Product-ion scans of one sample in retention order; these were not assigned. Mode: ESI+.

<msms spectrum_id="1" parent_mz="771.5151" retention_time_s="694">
<Mz>147.101 175.143 257.843 361.227 419.267 424.291 438.296 467.826 496.347 511.353 525.370 525.880 679.485 725.518 725.855 726.092 726.185 726.275 726.524 726.851 727.187 769.907</Mz>
<intensity>54 70 74 59 60 81 63 63 60 60 81 54 72 999 737 69 572 78 393 158 103 75</intensity>
</msms>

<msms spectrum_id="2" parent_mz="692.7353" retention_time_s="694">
<Mz>108.095 151.089 216.982 337.221 364.227 415.937 483.343 519.428 541.369 548.374 554.326 555.881 634.440 655.938 663.565 664.977 667.451 678.240 679.483 689.213 689.699 692.732</Mz>
<intensity>134 180 134 136 171 138 148 136 173 182 151 169 150 136 148 142 261 136 140 150 153 999</intensity>
</msms>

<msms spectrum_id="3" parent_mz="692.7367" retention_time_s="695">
<Mz>89.065 215.138 328.714 367.166 387.930 417.235 421.939 468.324 476.322 534.378 540.886 599.907 620.933 630.102 638.639 656.463 671.949 677.969 686.991 687.748 689.228 692.734</Mz>
<intensity>114 116 107 116 124 149 118 109 110 160 135 109 130 113 106 269 105 105 103 134 152 999</intensity>
</msms>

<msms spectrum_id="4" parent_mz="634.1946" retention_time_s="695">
<Mz>133.090 133.989 162.999 165.111 184.896 191.143 197.126 201.135 215.146 260.098 403.255 438.302 446.817 460.830 467.334 508.669 519.330 525.370 583.404 612.757 631.180 634.198</Mz>
<intensity>212 124 134 117 115 122 115 206 157 129 117 118 125 136 122 122 125 118 132 157 129 999</intensity>
</msms>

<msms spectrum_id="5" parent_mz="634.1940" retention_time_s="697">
<Mz>90.979 133.012 158.970 215.170 227.970 329.194 387.280 389.260 410.763 434.282 467.325 490.831 493.676 494.334 494.688 496.374 507.311 581.963 586.297 630.286 631.454 634.193</Mz>
<intensity>87 98 158 91 113 75 75 104 81 87 77 90 86 79 84 81 79 89 83 91 81 999</intensity>
</msms>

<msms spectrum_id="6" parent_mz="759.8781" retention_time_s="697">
<Mz>99.085 117.095 317.209 335.718 417.275 431.800 439.793 443.934 460.332 460.828 462.320 497.473 518.857 549.379 605.933 707.501 723.509 740.054 740.203 740.519 740.854 759.877</Mz>
<intensity>29 43 35 34 29 33 32 32 31 52 36 29 41 60 37 33 34 36 72 65 44 999</intensity>
</msms>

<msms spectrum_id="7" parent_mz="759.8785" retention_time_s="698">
<Mz>117.093 157.105 351.232 357.237 392.280 409.782 438.295 467.325 489.347 518.859 525.375 605.426 665.450 679.483 693.007 703.508 719.853 724.517 730.517 740.756 754.252 759.877</Mz>
<intensity>27 41 21 23 22 31 27 52 25 38 21 25 22 27 38 22 30 23 22 23 23 999</intensity>
</msms>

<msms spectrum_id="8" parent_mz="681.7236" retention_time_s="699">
<Mz>108.090 387.229 424.295 432.277 453.305 465.652 484.653 496.604 541.361 598.898 609.399 618.097 620.422 628.441 628.923 633.774 645.454 671.481 673.685 678.221 679.156 681.725</Mz>
<intensity>131 93 97 102 100 105 106 113 94 104 109 94 117 98 129 94 100 114 94 142 119 999</intensity>
</msms>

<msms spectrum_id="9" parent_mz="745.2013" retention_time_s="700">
<Mz>321.213 373.232 380.263 438.300 438.797 447.312 448.301 505.354 622.459 725.517 725.764 725.852 725.962 726.186 726.522 726.843 734.407 737.550 739.940 740.632 741.537 745.202</Mz>
<intensity>36 36 51 61 36 49 48 43 43 217 49 245 57 94 61 79 42 48 39 37 47 999</intensity>
</msms>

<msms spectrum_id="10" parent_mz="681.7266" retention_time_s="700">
<Mz>108.090 331.209 343.226 373.731 375.898 381.740 402.265 420.273 455.307 458.660 460.815 498.399 513.360 576.419 627.942 638.452 645.200 645.449 667.462 677.411 677.753 681.724</Mz>
<intensity>68 69 177 67 84 82 106 74 69 74 73 74 74 73 106 74 77 68 100 76 82 999</intensity>
</msms>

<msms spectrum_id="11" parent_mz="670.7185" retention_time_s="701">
<Mz>223.822 294.182 294.944 357.241 424.282 431.296 447.314 450.311 474.812 512.847 519.343 589.570 613.411 627.433 634.445 663.881 664.701 667.429 667.954 668.119 668.421 670.720</Mz>
<intensity>80 81 97 77 93 101 75 88 76 77 87 75 85 94 96 94 89 91 143 80 103 999</intensity>
</msms>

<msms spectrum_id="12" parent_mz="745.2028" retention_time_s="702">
<Mz>117.099 235.027 380.258 389.261 409.280 438.800 447.311 466.312 467.315 496.349 496.853 525.362 621.423 670.958 679.485 725.519 725.856 726.189 737.524 741.528 742.094 745.203</Mz>
<intensity>38 27 31 48 65 27 38 27 30 30 42 31 36 25 32 129 82 106 28 25 28 999</intensity>
</msms>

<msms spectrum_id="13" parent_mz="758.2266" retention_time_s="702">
<Mz>117.095 157.125 186.131 380.263 402.267 431.295 438.295 447.316 460.827 467.330 489.840 496.340 518.362 525.871 547.866 554.899 576.408 607.415 621.445 723.514 737.542 754.862</Mz>
<intensity>999 959 425 719 587 626 776 508 447 442 648 478 924 609 648 464 473 491 486 565 565 784</intensity>
</msms>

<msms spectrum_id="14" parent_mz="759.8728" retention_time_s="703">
<Mz>322.212 342.231 375.244 409.275 409.777 433.292 438.303 438.797 447.302 460.314 496.342 518.348 547.373 547.874 554.384 563.386 576.401 665.462 679.478 729.030 740.770 759.873</Mz>
<intensity>17 15 21 22 19 22 15 15 24 20 22 18 21 40 15 14 21 17 31 16 16 999</intensity>
</msms>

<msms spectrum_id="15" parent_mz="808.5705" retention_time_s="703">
<Mz>117.102 321.699 330.213 366.085 413.237 475.321 496.330 514.010 621.461 707.157 741.255 744.859 750.000 759.536 759.868 760.206 760.537 761.221 774.528 775.209 803.937 808.572</Mz>
<intensity>97 114 110 105 97 105 102 114 103 135 106 103 97 230 396 388 197 114 99 106 130 999</intensity>
</msms>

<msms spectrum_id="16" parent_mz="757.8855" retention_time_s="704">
<Mz>103.080 313.203 389.265 402.263 409.772 431.296 438.299 438.799 447.301 460.307 467.318 488.326 489.831 525.370 547.373 583.404 634.958 659.458 723.492 739.529 755.502 755.533</Mz>
<intensity>481 394 447 370 383 999 579 420 525 397 740 377 380 447 397 420 441 380 451 461 373 723</intensity>
</msms>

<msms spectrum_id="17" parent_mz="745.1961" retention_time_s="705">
<Mz>186.125 331.220 351.234 380.253 389.259 409.277 409.779 438.296 438.800 447.298 467.318 496.343 525.363 554.888 563.391 621.436 679.468 725.851 729.251 737.520 741.243 745.195</Mz>
<intensity>17 15 28 20 29 37 25 31 22 16 20 25 21 17 15 18 18 16 16 21 14 999</intensity>
</msms>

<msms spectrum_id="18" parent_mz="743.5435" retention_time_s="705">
<Mz>118.095 157.111 175.141 215.155 342.222 409.281 409.782 438.299 438.794 447.304 467.318 467.824 496.340 496.842 497.337 583.911 621.433 679.476 703.740 737.531 740.181 740.510</Mz>
<intensity>298 466 333 285 320 348 435 714 316 407 411 296 738 492 505 283 420 335 313 392 298 999</intensity>
</msms>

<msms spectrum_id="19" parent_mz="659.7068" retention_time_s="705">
<Mz>158.970 185.115 217.082 221.007 249.002 323.187 332.227 374.254 386.748 408.779 421.255 453.307 478.337 497.336 525.366 533.863 575.394 623.655 656.159 656.445 656.699 659.705</Mz>
<intensity>125 118 144 111 108 113 108 140 108 114 136 116 119 119 135 127 162 144 122 118 121 999</intensity>
</msms>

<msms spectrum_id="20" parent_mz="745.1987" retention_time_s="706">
<Mz>117.093 186.129 342.729 351.235 409.276 409.777 438.296 438.804 447.304 467.323 496.341 496.849 505.345 525.366 525.863 583.402 621.430 679.482 725.518 725.848 729.004 745.199</Mz>
<intensity>20 12 11 18 15 14 34 13 15 22 23 10 13 34 10 14 13 12 20 11 10 999</intensity>
</msms>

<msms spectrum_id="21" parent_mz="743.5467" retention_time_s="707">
<Mz>117.093 186.126 331.214 380.251 389.264 409.280 409.776 438.300 438.810 447.306 467.322 467.823 496.342 496.848 505.344 554.393 554.886 583.408 621.435 679.480 737.524 741.001</Mz>
<intensity>514 550 547 745 532 999 538 987 505 561 952 650 872 577 662 508 556 502 547 544 910 476</intensity>
</msms>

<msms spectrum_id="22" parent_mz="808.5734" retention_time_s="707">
<Mz>177.125 358.236 380.256 409.281 437.218 437.812 482.334 482.819 525.370 531.891 568.358 577.404 650.435 759.550 759.875 760.207 760.547 760.871 761.202 761.857 784.198 808.580</Mz>
<intensity>72 61 75 74 64 62 58 66 63 61 57 70 61 93 295 168 222 122 58 60 64 999</intensity>
</msms>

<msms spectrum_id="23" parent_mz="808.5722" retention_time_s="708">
<Mz>115.078 158.966 354.277 359.226 407.431 427.158 496.836 504.340 504.842 733.628 744.864 749.872 759.537 759.874 760.203 760.536 760.877 761.224 775.199 795.568 807.059 808.573</Mz>
<intensity>102 73 60 61 59 60 59 59 91 59 97 72 156 284 271 143 69 81 59 78 69 999</intensity>
</msms>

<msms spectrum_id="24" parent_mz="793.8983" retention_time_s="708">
<Mz>201.134 313.207 366.234 371.258 409.273 424.283 496.358 621.452 669.869 744.681 744.860 745.202 745.534 745.868 746.201 746.538 751.270 774.539 774.898 786.554 790.895 793.899</Mz>
<intensity>70 66 71 73 109 73 70 73 70 68 233 711 660 231 151 65 69 71 78 66 78 999</intensity>
</msms>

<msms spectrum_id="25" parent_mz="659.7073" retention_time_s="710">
<Mz>165.105 216.135 219.803 281.854 381.758 388.006 389.338 408.989 424.246 431.314 455.325 460.306 468.308 554.387 612.182 612.433 643.996 644.253 650.956 656.228 656.451 659.708</Mz>
<intensity>58 65 61 66 65 76 57 66 66 58 64 97 66 64 60 59 59 77 61 61 75 999</intensity>
</msms>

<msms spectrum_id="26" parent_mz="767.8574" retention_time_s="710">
<Mz>90.979 158.967 232.748 288.992 294.958 718.282 718.761 728.984 743.417 744.222 744.528 744.858 745.195 745.533 745.730 745.865 746.199 746.522 747.361 764.393 764.905 765.822</Mz>
<intensity>67 98 62 65 77 66 65 78 66 75 111 999 859 563 70 269 96 85 70 63 70 68</intensity>
</msms>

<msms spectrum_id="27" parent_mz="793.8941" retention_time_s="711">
<Mz>99.082 147.104 207.018 218.967 306.293 438.297 489.362 540.355 744.861 745.197 745.534 745.869 746.203 746.545 746.880 750.213 751.254 771.279 775.215 781.338 791.578 793.897</Mz>
<intensity>54 80 48 49 48 60 55 52 145 509 223 272 98 71 50 48 55 48 52 48 86 999</intensity>
</msms>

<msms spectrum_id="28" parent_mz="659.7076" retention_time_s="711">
<Mz>87.087 145.043 184.895 345.232 351.234 353.245 367.235 402.267 410.273 445.964 454.304 455.665 489.323 505.331 519.851 525.359 591.422 598.935 605.922 656.069 656.202 659.708</Mz>
<intensity>57 57 61 65 60 64 60 64 62 59 75 64 69 75 61 66 57 58 75 64 105 999</intensity>
</msms>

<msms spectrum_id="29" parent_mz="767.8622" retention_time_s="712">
<Mz>221.019 226.957 365.109 409.782 656.482 717.973 718.218 744.510 744.863 745.105 745.198 745.536 745.866 746.195 746.551 756.122 764.553 764.824 764.872 765.194 765.872 766.022</Mz>
<intensity>100 123 103 94 114 100 106 102 853 106 999 479 384 411 103 106 223 102 202 155 130 106</intensity>
</msms>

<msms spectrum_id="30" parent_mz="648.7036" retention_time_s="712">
<Mz>52.957 196.982 221.008 243.956 316.208 333.890 343.225 373.232 401.283 410.261 452.801 460.315 475.820 496.845 511.346 516.877 517.053 576.911 592.655 605.438 632.370 648.702</Mz>
<intensity>111 118 152 121 123 118 159 152 109 113 133 118 118 118 137 119 118 113 123 109 111 999</intensity>
</msms>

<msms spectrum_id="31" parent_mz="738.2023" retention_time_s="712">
<Mz>117.092 175.137 186.131 215.150 371.751 380.257 409.274 409.778 438.298 438.805 447.304 467.319 468.326 496.342 505.352 525.372 554.383 563.394 584.409 670.470 679.478 680.483</Mz>
<intensity>315 386 336 274 289 558 675 389 703 267 315 999 281 751 372 305 417 315 274 350 293 274</intensity>
</msms>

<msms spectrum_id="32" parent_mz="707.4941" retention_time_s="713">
<Mz>87.056 233.079 273.178 301.155 396.776 422.942 460.969 519.847 569.663 577.376 636.919 652.476 659.706 659.955 670.524 670.719 671.209 677.476 693.497 703.764 705.189 707.492</Mz>
<intensity>138 126 153 160 134 126 156 126 128 138 136 134 151 149 134 233 156 128 130 153 145 999</intensity>
</msms>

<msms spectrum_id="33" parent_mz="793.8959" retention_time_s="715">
<Mz>218.053 233.182 262.852 273.188 395.261 453.314 466.336 482.833 496.347 651.439 679.477 744.030 744.863 745.206 745.528 745.877 746.207 746.569 750.438 788.770 789.808 793.897</Mz>
<intensity>33 32 35 32 39 33 36 37 48 38 44 34 154 227 241 149 74 50 32 41 35 999</intensity>
</msms>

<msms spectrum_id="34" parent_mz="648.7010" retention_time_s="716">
<Mz>90.983 151.085 158.970 172.118 175.041 227.081 345.213 373.240 439.300 443.156 453.300 464.299 487.833 490.817 495.344 496.844 511.342 607.337 621.423 634.161 644.930 648.696</Mz>
<intensity>88 74 104 87 73 75 72 73 105 73 74 90 75 77 74 109 87 95 97 73 72 999</intensity>
</msms>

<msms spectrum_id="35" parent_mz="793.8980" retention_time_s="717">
<Mz>186.126 380.257 403.265 409.282 424.283 437.280 453.309 482.319 489.336 511.841 518.333 540.383 707.597 744.858 745.199 745.530 745.863 746.198 758.765 791.244 791.916 793.898</Mz>
<intensity>64 112 56 64 60 64 62 58 55 56 58 100 55 462 331 227 242 178 67 70 97 999</intensity>
</msms>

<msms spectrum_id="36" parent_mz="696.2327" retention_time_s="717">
<Mz>90.983 221.012 343.232 348.215 357.912 373.235 403.752 417.797 424.779 439.799 514.345 519.343 519.683 526.845 554.364 659.708 678.484 688.635 693.478 693.747 693.990 696.234</Mz>
<intensity>124 197 103 126 110 124 124 112 104 114 106 159 120 166 107 106 104 117 107 138 179 999</intensity>
</msms>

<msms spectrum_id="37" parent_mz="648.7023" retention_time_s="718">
<Mz>162.005 177.032 186.121 215.151 328.233 373.237 391.935 404.774 409.282 412.277 438.808 455.305 461.992 466.305 491.321 524.352 546.737 547.367 568.400 577.379 646.225 648.703</Mz>
<intensity>73 65 73 72 81 95 83 72 107 66 81 74 73 72 74 67 70 87 66 80 70 999</intensity>
</msms>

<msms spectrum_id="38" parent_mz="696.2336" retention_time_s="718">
<Mz>87.052 108.090 151.092 158.969 205.125 239.822 252.980 323.195 358.228 409.254 409.285 441.309 504.848 519.347 563.826 598.415 636.445 659.437 678.965 691.899 693.278 696.234</Mz>
<intensity>98 92 88 115 112 97 91 87 117 127 87 96 86 134 87 105 93 96 86 92 86 999</intensity>
</msms>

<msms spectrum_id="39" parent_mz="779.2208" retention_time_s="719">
<Mz>243.170 371.249 409.277 422.274 437.799 438.289 458.810 460.306 468.317 483.823 489.330 518.853 525.359 525.882 575.989 583.408 605.434 723.509 739.297 744.067 776.539 779.222</Mz>
<intensity>52 44 68 43 51 46 45 48 44 43 65 78 73 68 46 43 58 51 48 57 47 999</intensity>
</msms>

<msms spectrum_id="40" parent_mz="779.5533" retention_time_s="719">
<Mz>101.104 117.093 157.116 342.711 409.273 431.297 431.795 460.919 487.826 489.331 489.829 496.344 497.368 549.369 563.391 725.859 738.514 759.430 762.753 774.958 776.521 779.551</Mz>
<intensity>46 96 39 42 41 98 46 39 42 82 40 66 40 39 96 44 56 41 40 52 42 999</intensity>
</msms>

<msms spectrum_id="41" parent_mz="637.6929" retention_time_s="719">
<Mz>117.093 158.967 164.005 298.974 352.228 380.247 380.762 387.922 402.253 405.257 430.772 457.145 482.320 490.337 496.820 503.668 505.351 540.852 598.397 633.433 635.110 637.698</Mz>
<intensity>169 137 111 128 146 123 116 109 133 132 118 119 228 116 123 111 116 139 111 109 114 999</intensity>
</msms>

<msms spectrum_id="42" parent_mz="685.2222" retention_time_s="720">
<Mz>341.127 363.237 379.751 409.262 416.942 439.301 446.795 448.309 482.340 489.341 504.327 511.340 528.679 570.362 578.385 606.404 648.454 648.491 670.958 681.966 682.748 685.223</Mz>
<intensity>138 125 128 122 117 132 117 122 188 117 148 133 125 127 145 258 120 148 151 247 136 999</intensity>
</msms>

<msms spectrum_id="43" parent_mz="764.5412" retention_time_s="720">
<Mz>324.898 380.282 386.361 447.304 448.296 467.319 467.836 496.338 505.342 641.453 706.151 733.006 737.525 744.860 745.193 745.269 745.538 745.864 746.225 761.177 762.243 764.542</Mz>
<intensity>52 58 52 57 48 85 93 58 70 64 54 68 59 148 142 97 222 87 57 96 57 999</intensity>
</msms>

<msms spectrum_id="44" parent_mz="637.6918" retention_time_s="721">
<Mz>137.109 162.992 177.112 206.999 243.163 250.059 367.238 391.236 435.275 436.300 437.203 439.283 470.079 507.022 526.366 540.361 550.715 554.387 569.871 612.433 613.437 637.691</Mz>
<intensity>107 92 91 92 99 102 89 98 95 129 95 125 96 127 89 94 91 149 100 92 114 999</intensity>
</msms>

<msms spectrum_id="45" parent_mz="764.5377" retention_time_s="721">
<Mz>117.097 175.135 337.209 351.731 380.260 380.753 438.796 447.305 496.846 524.840 525.366 554.381 563.377 641.955 660.435 728.505 728.999 729.504 744.856 745.191 745.854 764.538</Mz>
<intensity>67 60 50 65 63 50 68 60 52 62 70 68 54 63 53 47 60 68 134 268 70 999</intensity>
</msms>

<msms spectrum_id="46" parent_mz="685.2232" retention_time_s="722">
<Mz>139.078 253.159 327.986 343.225 362.899 377.915 468.972 483.335 489.322 526.362 531.355 561.050 563.360 567.056 577.382 594.637 605.935 613.812 620.415 628.434 681.984 685.222</Mz>
<intensity>76 85 80 84 75 72 80 127 91 85 129 108 122 87 82 77 79 92 74 72 76 999</intensity>
</msms>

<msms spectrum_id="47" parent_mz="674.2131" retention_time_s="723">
<Mz>84.029 167.104 265.052 357.732 396.249 405.245 418.029 428.166 446.293 475.312 532.019 537.369 598.924 613.900 626.917 637.925 641.526 645.793 670.182 670.973 671.196 674.214</Mz>
<intensity>198 231 186 234 195 322 200 277 223 209 195 192 206 200 195 203 248 223 209 564 220 999</intensity>
</msms>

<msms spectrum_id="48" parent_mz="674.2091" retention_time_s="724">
<Mz>141.170 157.107 234.048 326.072 327.240 343.223 380.748 401.275 427.173 435.651 482.327 519.329 574.387 580.760 613.426 638.452 655.670 670.145 671.448 671.695 672.221 674.209</Mz>
<intensity>122 128 116 110 173 125 119 107 117 120 101 105 104 135 102 113 138 126 117 108 140 999</intensity>
</msms>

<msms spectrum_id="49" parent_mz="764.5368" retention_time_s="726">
<Mz>99.085 117.091 233.179 331.225 342.226 409.275 426.200 438.295 438.795 467.321 467.819 467.832 496.337 496.836 505.332 506.342 525.356 525.863 563.387 737.505 745.522 764.537</Mz>
<intensity>13 18 15 15 21 31 12 29 16 41 18 15 34 14 17 14 21 25 14 21 14 999</intensity>
</msms>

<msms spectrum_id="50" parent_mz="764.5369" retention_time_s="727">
<Mz>255.164 267.178 331.213 351.224 351.751 438.292 447.300 467.317 496.330 505.349 525.868 526.359 582.385 583.909 612.415 612.918 621.427 699.505 737.509 745.180 759.873 764.536</Mz>
<intensity>15 24 13 29 18 25 20 18 18 21 15 15 16 16 20 20 16 14 20 16 13 999</intensity>
</msms>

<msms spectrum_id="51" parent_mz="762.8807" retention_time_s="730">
<Mz>87.044 99.083 351.233 351.725 380.252 380.763 389.258 409.272 429.287 438.295 447.300 467.314 467.816 496.335 496.835 505.354 563.381 583.397 612.914 622.418 737.507 761.278</Mz>
<intensity>417 444 728 492 488 519 503 566 389 838 787 755 594 928 999 570 389 378 362 488 653 393</intensity>
</msms>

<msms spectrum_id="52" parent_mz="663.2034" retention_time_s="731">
<Mz>90.984 122.070 255.160 302.218 350.254 351.237 361.032 380.740 421.277 425.273 445.784 482.323 489.831 528.693 533.348 554.396 589.400 606.022 621.412 659.462 661.462 663.205</Mz>
<intensity>121 117 114 114 121 114 121 114 145 112 140 135 124 123 203 119 117 124 133 129 175 999</intensity>
</msms>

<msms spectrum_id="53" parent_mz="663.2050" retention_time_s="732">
<Mz>199.099 255.063 256.060 292.214 303.224 359.217 381.252 403.263 424.265 438.297 452.305 453.790 460.308 466.296 503.021 541.366 551.342 551.380 656.417 659.952 661.510 663.206</Mz>
<intensity>120 295 131 133 140 125 133 127 136 129 131 138 123 127 136 127 177 136 123 142 148 999</intensity>
</msms>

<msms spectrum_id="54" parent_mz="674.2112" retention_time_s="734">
<Mz>81.034 89.064 161.021 277.202 285.168 380.253 425.766 438.289 455.982 497.331 511.342 518.360 525.360 548.951 554.887 599.390 599.891 633.418 641.934 642.924 662.299 674.211</Mz>
<intensity>71 84 90 66 67 83 105 105 74 104 103 74 68 69 74 102 72 68 67 97 68 999</intensity>
</msms>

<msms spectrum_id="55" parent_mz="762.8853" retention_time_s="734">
<Mz>115.075 117.092 186.125 215.149 221.012 351.224 371.255 389.260 390.261 409.273 409.776 438.295 447.298 467.319 467.816 496.339 496.839 505.343 506.343 554.381 621.430 679.467</Mz>
<intensity>478 411 352 676 359 471 376 679 510 999 570 802 587 510 584 552 682 419 355 781 426 591</intensity>
</msms>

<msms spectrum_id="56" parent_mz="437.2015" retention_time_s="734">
<Mz>100.974 135.002 156.022 163.000 176.034 203.033 203.070 208.132 233.993 239.065 255.069 269.112 279.231 301.177 319.088 320.293 321.147 343.158 369.226 434.266 435.224 437.200</Mz>
<intensity>140 206 133 365 184 169 135 165 184 152 210 148 145 191 162 135 152 160 152 145 152 999</intensity>
</msms>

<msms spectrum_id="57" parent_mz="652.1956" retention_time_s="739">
<Mz>147.006 161.986 239.031 277.184 281.050 287.125 301.227 313.191 315.206 351.035 383.007 391.230 395.243 429.827 439.276 468.310 482.532 493.984 515.077 517.811 547.358 583.901</Mz>
<intensity>799 787 912 762 812 762 762 812 987 924 749 787 999 825 787 737 774 837 912 774 749 887</intensity>
</msms>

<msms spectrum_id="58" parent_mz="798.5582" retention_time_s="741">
<Mz>90.982 108.084 157.119 170.952 241.088 322.205 379.232 389.286 437.294 460.808 489.334 554.365 593.387 636.402 641.940 692.460 735.196 753.522 772.633 778.867 788.869 798.556</Mz>
<intensity>105 121 112 93 94 117 97 121 96 117 124 115 107 109 94 94 126 102 107 112 134 999</intensity>
</msms>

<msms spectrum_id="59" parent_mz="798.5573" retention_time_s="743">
<Mz>364.235 371.242 373.240 402.274 438.794 460.808 463.133 467.821 488.345 489.844 508.668 518.352 525.343 576.394 604.901 632.447 661.449 721.510 721.996 758.766 782.762 798.553</Mz>
<intensity>127 101 84 94 100 83 87 84 84 90 87 93 86 176 101 96 84 89 121 96 90 999</intensity>
</msms>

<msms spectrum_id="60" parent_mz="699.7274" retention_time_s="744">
<Mz>133.088 158.963 213.239 221.003 269.197 296.912 303.186 329.250 375.255 401.915 403.263 476.822 497.831 556.850 616.406 651.973 662.958 663.449 663.713 685.952 696.253 699.729</Mz>
<intensity>131 171 124 178 124 124 173 126 129 163 156 151 142 135 133 153 212 135 210 135 144 999</intensity>
</msms>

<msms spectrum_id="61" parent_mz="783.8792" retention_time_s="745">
<Mz>162.999 226.084 240.931 279.008 316.193 322.706 410.272 429.294 438.787 447.308 467.322 467.826 496.336 505.353 525.881 583.411 670.972 743.950 764.523 764.866 779.892 783.883</Mz>
<intensity>87 82 90 82 81 150 82 82 117 91 83 103 115 128 103 163 85 85 149 110 103 999</intensity>
</msms>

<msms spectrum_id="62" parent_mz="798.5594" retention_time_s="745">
<Mz>103.072 186.127 308.921 364.239 389.263 413.382 447.296 461.316 518.372 524.004 547.887 577.902 606.442 721.617 744.855 758.021 758.503 763.307 780.278 789.507 797.015 798.559</Mz>
<intensity>76 71 62 80 100 71 77 81 70 74 62 65 69 64 66 68 64 81 84 62 70 999</intensity>
</msms>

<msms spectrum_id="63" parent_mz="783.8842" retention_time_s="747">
<Mz>117.100 195.804 233.183 313.709 331.215 351.744 371.248 380.252 400.274 466.810 467.320 505.341 525.358 554.893 583.389 583.888 764.193 764.550 764.625 765.692 769.013 783.882</Mz>
<intensity>45 47 50 44 45 48 57 47 45 48 70 46 106 47 46 80 80 49 51 46 49 999</intensity>
</msms>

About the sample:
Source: Mus musculus
MS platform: maXis
This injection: time: day of treatment: d7; treatment stage: Treatment; material: feces; method: C18 reverse phase, positive ESI LC-MS/MS; treatment: 3SL in drinking water
MassIVE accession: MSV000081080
